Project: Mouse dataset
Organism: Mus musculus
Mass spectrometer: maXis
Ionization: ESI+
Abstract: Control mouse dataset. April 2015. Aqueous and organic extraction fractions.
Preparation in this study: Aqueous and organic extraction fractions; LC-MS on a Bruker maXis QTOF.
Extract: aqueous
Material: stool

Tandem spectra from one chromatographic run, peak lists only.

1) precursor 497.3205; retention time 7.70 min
strong (>30%): 149.0950 159.1163 213.1612 221.1520 313.2029 331.2225 410.8365 411.3344 420.3387 421.3137 425.3567 482.2808 495.3015 497.3211
medium (5-30%): 107.0868 125.1031 185.1278 189.1250 217.1283 245.1566 337.2478 465.3048

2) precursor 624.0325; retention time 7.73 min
strong (>30%): 622.0285
medium (5-30%): 540.0057
weak (<5%): 393.9692 475.9913 477.9878 541.0089 558.0122 624.0342

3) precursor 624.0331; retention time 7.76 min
strong (>30%): 622.0280
medium (5-30%): 540.0055
weak (<5%): 393.9703 455.9856 475.9917 477.9872 558.0163 624.0333

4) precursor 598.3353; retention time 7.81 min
strong (>30%): 162.0531 190.0497 208.0596 355.2623
medium (5-30%): 144.0400 146.0594 161.1308 163.0596 245.1512 356.2697 464.1793 511.2650 511.3060 546.2839 547.3206 557.2749 563.2886 564.2791 569.7389 571.2539 575.2869 578.3696

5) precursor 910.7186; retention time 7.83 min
strong (>30%): 910.7208
medium (5-30%): 136.0771 217.1278 413.2611 437.1934 438.1935 908.6893 908.7222
weak (<5%): 120.0790 129.0978 159.0958 415.2062 415.2621 415.3375 432.3366 526.1150 608.2731 716.8413 827.4755 866.8513 892.7182 908.5342

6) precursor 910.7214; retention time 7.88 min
strong (>30%): 910.7196
medium (5-30%): 437.1880
weak (<5%): 120.0824 129.1025 136.0749 155.0775 159.0915 171.1110 201.1630 213.1148 237.9608 357.2773 367.6813 413.2778 415.2998 438.1886 499.3324 502.3189 517.3464 631.3110 709.3843 839.6796

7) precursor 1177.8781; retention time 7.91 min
strong (>30%): 357.2802 358.2821
medium (5-30%): 339.2680 375.2894 376.2914 785.5919 786.5944
weak (<5%): 359.2843 393.2985 767.5792 787.5955

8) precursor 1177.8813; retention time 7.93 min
strong (>30%): 357.2801 358.2821
medium (5-30%): 339.2671 375.2888 376.2917 785.5916 786.5939
weak (<5%): 359.2842 393.2976 767.5796 787.5951

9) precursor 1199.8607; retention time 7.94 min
strong (>30%): 415.2822
medium (5-30%): 416.2845 433.2916 807.5716 808.5740
weak (<5%): 413.2641 417.2863 434.2940 809.5760

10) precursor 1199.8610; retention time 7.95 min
strong (>30%): 415.2824
medium (5-30%): 416.2849 433.2915 807.5707 808.5746
weak (<5%): 417.2878 434.2944 809.5770

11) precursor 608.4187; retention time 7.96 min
strong (>30%): 357.2773 431.2462 449.2567
medium (5-30%): 135.1163 243.2126 247.1701 339.2664 358.2803 359.2860 413.2367 429.2278 432.2477 450.2592 467.2661 468.2746
weak (<5%): 149.1332 195.1368 215.1777 221.1510 235.1674 395.2259 447.2365

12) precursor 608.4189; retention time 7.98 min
strong (>30%): 357.2777 431.2456 449.2560
medium (5-30%): 221.1526 261.1841 339.2652 358.2814 413.2348 429.2244 432.2509 447.2404 450.2606 467.2648
weak (<5%): 147.1151 215.1780 247.1681 275.1996 321.2540 359.2840 394.2621 395.2199 414.2397

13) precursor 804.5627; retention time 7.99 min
strong (>30%): 415.2816
medium (5-30%): 357.2776 413.2654 416.2838 433.2908 608.4169
weak (<5%): 358.2819 414.2693 431.2460 449.2572 608.9187 609.4224

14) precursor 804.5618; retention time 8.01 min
strong (>30%): 415.2813
medium (5-30%): 357.2778 358.2814 413.2658 416.2832 433.2909 608.4191 608.9205
weak (<5%): 414.2690 431.2459 434.2940 449.2544

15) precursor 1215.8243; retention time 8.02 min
strong (>30%): 823.5375 824.5424
medium (5-30%): 431.2498 821.5179 825.5377
weak (<5%): 138.0542 449.2542 467.2724 553.2147 822.5222 823.6627 823.9669 824.0392 826.5299 826.5497 827.5170

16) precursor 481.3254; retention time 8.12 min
strong (>30%): 481.3285
medium (5-30%): 145.1005 149.0931 161.1308 173.0896 184.0720 187.1492 199.1460 252.1348 275.1935 299.2571 306.2768 323.1503 338.3052 357.2794 394.2344 395.7390 421.2202 437.2697 449.2574 461.2653 479.2894

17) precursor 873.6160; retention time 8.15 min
strong (>30%): 415.2812 481.3266 483.3427
medium (5-30%): 129.1005 184.0724 257.1828 299.2599 306.2718 413.2683 414.2686 416.2830 417.2872 425.2873 433.2857 434.2927 452.2904 479.3107 480.3013 482.3254 484.2620 484.3341 485.3153

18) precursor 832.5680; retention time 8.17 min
strong (>30%): 299.2563 422.2680 437.1945 440.2727
medium (5-30%): 201.0878 240.1284 268.2590 300.2600 357.2773 358.2828 379.2200 400.2931 415.2832 423.2696 438.1943 439.2050 441.2758 441.3339 442.2789 443.3117 448.2448 633.3519

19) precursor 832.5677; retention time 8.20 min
strong (>30%): 299.2556 300.2576 422.2670 437.1896 440.2739
medium (5-30%): 107.0147 120.0828 129.0966 186.1181 216.0622 268.2543 357.2814 371.1856 379.2232 397.3101 415.2535 416.2876 438.1937 441.3264 442.2831 567.6650 709.8727

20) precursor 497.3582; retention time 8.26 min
strong (>30%): 184.0709 497.3553
medium (5-30%): 96.0862 121.1021 147.1117 155.0949 166.0614 176.1508 185.1341 186.9920 192.1241 225.1815 240.0593 311.2605 363.2350 431.2422 433.2787 439.3557 449.2571 494.3214 495.2594 495.3104

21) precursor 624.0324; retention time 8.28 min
strong (>30%): 622.0288
medium (5-30%): 477.9884 540.0051
weak (<5%): 393.9690 413.9755 455.9886 475.9934 541.0110 558.0146 624.0309

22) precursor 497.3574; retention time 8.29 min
strong (>30%): 125.0016 135.1137 165.0873 173.1286 184.0715 201.1674 275.0845 315.2193 415.2820 431.2574 432.2415 449.2578 495.3081 497.3574
medium (5-30%): 140.1076 185.0849 261.1960 283.0536 353.2068 375.1183 478.3214 494.3219

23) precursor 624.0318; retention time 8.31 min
strong (>30%): 622.0284
medium (5-30%): 540.0057
weak (<5%): 393.9691 455.9857 475.9956 477.9887 541.0063 558.0148 624.0325

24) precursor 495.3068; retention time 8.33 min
strong (>30%): 495.3056
medium (5-30%): 124.9986 145.0993 184.0736 189.1594 449.2528 493.2928
weak (<5%): 149.0958 172.1169 213.1642 231.1759 321.2227 382.7503 395.3260 411.3217 431.2484 432.2408 439.3587 454.3964 479.3159 485.8148 493.3537

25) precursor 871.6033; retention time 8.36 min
strong (>30%): 415.2795 479.3120 480.3145
medium (5-30%): 416.2842 481.3164
weak (<5%): 357.2737 413.2642 414.2670 417.2893 433.2890 434.2953 497.3226

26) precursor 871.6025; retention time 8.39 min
strong (>30%): 415.2805 479.3116 480.3150
medium (5-30%): 413.2672 416.2847 433.2888 481.3184
weak (<5%): 357.2721 417.2830 497.3199 871.6096

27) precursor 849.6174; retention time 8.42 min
strong (>30%): 357.2762 358.2809 393.3169 411.3262 439.3188 457.3291 458.3319
medium (5-30%): 120.0792 129.1025 149.0934 153.1012 177.1624 189.1641 231.1361 355.2605 389.2776 391.2450 393.2614 395.2675 412.3286 421.3092 422.3186

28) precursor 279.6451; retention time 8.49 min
strong (>30%): 104.1084 118.9185 124.9994 136.9271 154.9438 162.9449 180.9594 184.0727
medium (5-30%): 95.0821 112.9921 130.0280 133.1002 161.0677 170.0786 185.0431 192.9517 198.9677 210.9660 213.0887 231.0991 235.1051 253.1108

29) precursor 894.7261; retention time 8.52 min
strong (>30%): 453.2933 894.7178
medium (5-30%): 104.1029 190.1721 218.1413 437.1991 441.2354 449.7626 454.2996 467.3463 483.2356 500.2669 501.3620 503.2114 503.3665 506.7177 511.6847 521.2142 709.3684 730.3745 836.6313 872.0558

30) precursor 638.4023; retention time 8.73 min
strong (>30%): 116.0469 134.0581 135.0621 152.0704
medium (5-30%): 153.0731 179.0630 230.0696 259.1927 346.2655 385.1996 387.1901 423.2169 466.2495 499.3126 508.2700 509.2808 510.2633 529.3057 554.2958 572.2853 576.2747 638.4113

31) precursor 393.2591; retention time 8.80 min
strong (>30%): 393.2572
medium (5-30%): 102.9669 120.9803 136.9977 137.1403 149.0091 157.0567 159.1120 164.9579 199.1584 214.1231 225.1129 237.0991 252.2645 259.1353 267.2033 292.7043 311.1937 312.1353 319.0153 357.2018 369.1998

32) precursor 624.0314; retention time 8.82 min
strong (>30%): 622.0288
medium (5-30%): 540.0051
weak (<5%): 393.9679 413.9746 455.9880 475.9923 477.9898 558.0157 624.0321

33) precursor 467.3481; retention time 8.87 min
strong (>30%): 467.3534
medium (5-30%): 109.1013 119.0813 133.1000 145.1021 147.1151 149.1345 155.0099 159.1176 161.1322 173.1312 175.1504 177.1608 187.1491 189.1594 203.1782 207.1768 215.1839 225.1636 321.2050 409.3385 465.3222

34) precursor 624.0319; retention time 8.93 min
strong (>30%): 622.0291
medium (5-30%): 477.9869 540.0059
weak (<5%): 331.9543 393.9699 413.9768 415.9715 455.9864 475.9944 541.0059 558.0146 624.0321

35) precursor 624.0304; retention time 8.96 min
strong (>30%): 622.0283
medium (5-30%): 477.9875 540.0056
weak (<5%): 393.9677 413.9776 455.9877 475.9917 558.0134 624.0308

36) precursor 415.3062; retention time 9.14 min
strong (>30%): 415.3015
medium (5-30%): 107.0866 147.1159 147.9541 149.1314 161.1326 173.1298 175.1450 205.1259 215.1796 229.1899 235.1631 243.2115 257.2189 263.2030 317.3148 338.2049 355.2128 357.2771 358.2772 399.3246 413.2646

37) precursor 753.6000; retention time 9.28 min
strong (>30%): 341.2865 359.2924 360.2944
medium (5-30%): 109.0976 135.1160 151.1136 163.1453 177.1628 191.1746 195.1383 209.1550 217.1964 223.1706 249.1864 263.2017 277.2130 308.2494 321.2411 323.2734 468.3617 473.8463 652.4666

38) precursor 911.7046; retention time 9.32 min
strong (>30%): 467.3478 468.3540
medium (5-30%): 136.0721 465.3292 485.3634 688.0204 794.3741
weak (<5%): 183.1529 314.1851 391.2701 428.2190 440.1872 486.3587 587.2150 635.8052 639.9822 640.3599 700.4025 720.6832 737.3626 761.5911 909.5179

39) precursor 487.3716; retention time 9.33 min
strong (>30%): 487.3725
medium (5-30%): 107.0910 133.1011 135.1173 147.0815 149.1306 161.1005 171.1155 175.1460 189.1615 201.1632 215.1836 285.2008 313.2689 337.2722 348.6996 381.2790 419.1808 444.2704 462.2950 463.2949 485.3014

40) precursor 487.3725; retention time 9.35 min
strong (>30%): 487.3705
medium (5-30%): 107.0868 119.0870 133.0979 149.1282 175.1508 189.1634 199.1417 201.1609 207.0431 298.0918 300.2984 304.1631 313.2742 331.2158 359.2360 380.3327 381.2674 423.2403 426.3848 464.3526 485.3275

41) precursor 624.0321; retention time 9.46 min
strong (>30%): 622.0288
medium (5-30%): 540.0052 558.0143
weak (<5%): 393.9696 413.9784 415.9705 455.9833 475.9925 477.9885 541.0085 624.0305

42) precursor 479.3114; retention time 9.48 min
strong (>30%): 479.3115
medium (5-30%): 107.0867 133.1044 135.1177 155.0107 161.1305 163.1490 175.1454 177.0884 177.1640 187.1392 201.1640 202.1621 215.1734 219.1706 221.1870 247.2041 273.2234 275.2363 341.2935 423.3635 441.3773

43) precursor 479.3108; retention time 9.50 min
strong (>30%): 479.3090
medium (5-30%): 121.1011 133.0994 145.0994 149.1320 159.1161 163.1489 175.1459 177.1624 187.0765 187.1424 215.1766 229.1923 233.1888 247.1947 269.0739 302.1393 322.0439 339.2776 383.3261 423.3604 477.2646

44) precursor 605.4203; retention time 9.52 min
strong (>30%): 605.4231
medium (5-30%): 310.2289 319.2156 375.1571 582.3042
weak (<5%): 175.0827 178.0340 187.1064 199.1388 217.1609 305.2260 314.2697 338.1077 361.7904 379.1536 433.7222 455.2668 527.2950 530.2805 563.2866 583.2573 584.2767

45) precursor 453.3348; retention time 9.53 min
strong (>30%): 115.0382 119.0821 143.0783 145.0988 149.0910 149.1317 159.1203 161.1339 173.1282 175.1475 177.1652 185.1321 189.1618 201.1646 203.1405 217.1566 218.1489 225.1651 335.2041 363.2758 412.9668 419.3205

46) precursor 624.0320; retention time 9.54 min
strong (>30%): 622.0291
medium (5-30%): 477.9893 540.0051
weak (<5%): 393.9700 413.9758 415.9710 455.9872 475.9905 558.0167 624.0313

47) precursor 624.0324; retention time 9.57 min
strong (>30%): 622.0290
medium (5-30%): 540.0056
weak (<5%): 331.9527 393.9717 455.9860 477.9895 541.0114 558.0169 624.0314

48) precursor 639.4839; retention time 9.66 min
strong (>30%): 321.2090 339.2171 357.2293
medium (5-30%): 340.2220 343.2025 358.2339 375.2409 639.4844
weak (<5%): 163.0794 203.0589 268.0889 337.1970 338.0967 338.3419 376.2452 391.3567 425.2260 505.2722 558.3082 576.3168 579.2598 594.3253

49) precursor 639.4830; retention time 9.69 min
strong (>30%): 339.2186 357.2294 639.4800
medium (5-30%): 115.0794 166.0973 203.0787 212.0587 252.9983 321.2043 330.7630 340.2186 341.2135 358.2328 360.1719 375.2384 376.2430 404.2969 448.2490 484.2721 513.2935 558.3055 576.3238

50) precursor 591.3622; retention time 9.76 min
strong (>30%): 591.3657
medium (5-30%): 107.0806 147.1202 149.0942 151.0741 153.0693 202.1723 245.8292 246.0633 254.0949 300.1639 316.0952 341.6595 395.7313 425.2179 431.1770 438.7187 468.2360 469.5175 511.6974 551.2642 567.2643

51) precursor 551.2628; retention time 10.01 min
strong (>30%): 549.2453 551.2632
medium (5-30%): 89.8959 109.1063 123.0527 170.9546 185.0081 194.0269 255.0699 319.1256 322.0619 402.6701 417.0497 462.4633 473.3202 486.2527 491.2214 492.1747 521.2581 522.2466 523.2725 524.2836

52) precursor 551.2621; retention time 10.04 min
strong (>30%): 549.2527 551.2659
medium (5-30%): 120.0619 147.9978 156.0830 184.0743 187.1282 243.0940 287.1198 322.1154 369.3284 421.2365 423.2461 436.2279 443.2483 461.2285 466.8088 493.2597 511.3297 523.2680 524.2535 529.3327

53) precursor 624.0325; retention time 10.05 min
strong (>30%): 622.0286
medium (5-30%): 540.0051
weak (<5%): 393.9678 413.9780 415.9712 455.9852 475.9923 477.9880 558.0167 624.0322

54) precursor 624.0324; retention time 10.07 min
strong (>30%): 622.0291
medium (5-30%): 477.9882 540.0070
weak (<5%): 393.9699 415.9689 455.9866 475.9949 541.0066 558.0154 624.0328

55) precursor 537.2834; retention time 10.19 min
strong (>30%): 509.2894 537.2823
medium (5-30%): 422.2315 437.2726 449.2353 465.2345 493.2158 510.2937 522.2598
weak (<5%): 105.0677 169.1015 348.1608 363.2151 387.9662 426.2361 435.2446 437.3148 449.3158 450.2252 483.2741 521.2348 523.2572

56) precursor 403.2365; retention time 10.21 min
strong (>30%): 174.0922 188.1064 202.1219 213.1124 228.1362 347.1731 373.1892 374.1949 388.2153 403.2387
medium (5-30%): 115.9624 119.9532 148.0771 173.0817 187.0965 189.1085 216.1349 319.1438 332.1550 333.1551 345.1565 387.2052

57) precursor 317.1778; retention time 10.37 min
strong (>30%): 317.1774
medium (5-30%): 105.0025 112.9903 140.0427 142.9960 147.1189 149.0178 150.0848 155.0280 159.0860 186.0571 186.9159 191.1754 204.0630 207.1719 209.0832 238.0838 243.2025 245.1103 259.0712 287.1737 315.1592

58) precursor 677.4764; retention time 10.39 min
strong (>30%): 677.4772
medium (5-30%): 153.0224 161.0879 191.1825 198.9871 237.1665 272.0628 272.1613 299.1922 317.1762 342.1842 351.1603 357.2356 359.1879 369.2999 385.1996 390.6836 407.1151 410.7614 456.5543 487.1407 641.3983

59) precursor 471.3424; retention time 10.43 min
strong (>30%): 471.3403
medium (5-30%): 123.1211 129.0269 149.1330 161.1283 173.1298 177.0555 188.1042 193.1380 201.1237 318.1926 321.2759 328.2224 335.1813 337.2300 341.1879 344.1852 388.0134 400.7633 404.0770 412.3486 451.3262

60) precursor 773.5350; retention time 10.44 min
strong (>30%): 317.1793 335.1875
medium (5-30%): 126.1048 198.0142 223.0246 299.2164 318.1788 333.1511 336.1902 337.1969 341.1709 355.2111 359.2171 395.3208 408.2803 444.2468 471.3341 495.3175 499.9938 515.2435 544.3105 773.5260

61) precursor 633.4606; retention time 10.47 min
strong (>30%): 319.2204 337.2342 633.4569
medium (5-30%): 125.1033 205.1203 317.1058 318.1770 321.2431 338.2398 339.2438 492.3734 511.3478 529.2928 531.3459 533.2944 552.3051 570.3132 571.3207 587.3732 605.3778 606.3745 614.8386

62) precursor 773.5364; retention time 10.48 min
strong (>30%): 317.1769 318.1859 335.1878
medium (5-30%): 136.0768 165.0884 184.0732 249.1041 261.2220 263.0813 307.0090 310.2010 315.1702 319.1903 333.2442 335.4052 336.1922 397.1738 491.2920 493.1585 609.2949 668.3693 732.2879

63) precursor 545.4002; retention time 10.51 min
strong (>30%): 545.3989
medium (5-30%): 59.0054 107.0888 131.0262 197.0603 216.9850 231.0127 317.1694 328.9775 335.2010 354.2290 373.2245 375.9749 391.2504 432.3514 439.9283 464.2624 472.2296 505.0978 507.3008 512.9601 543.4705
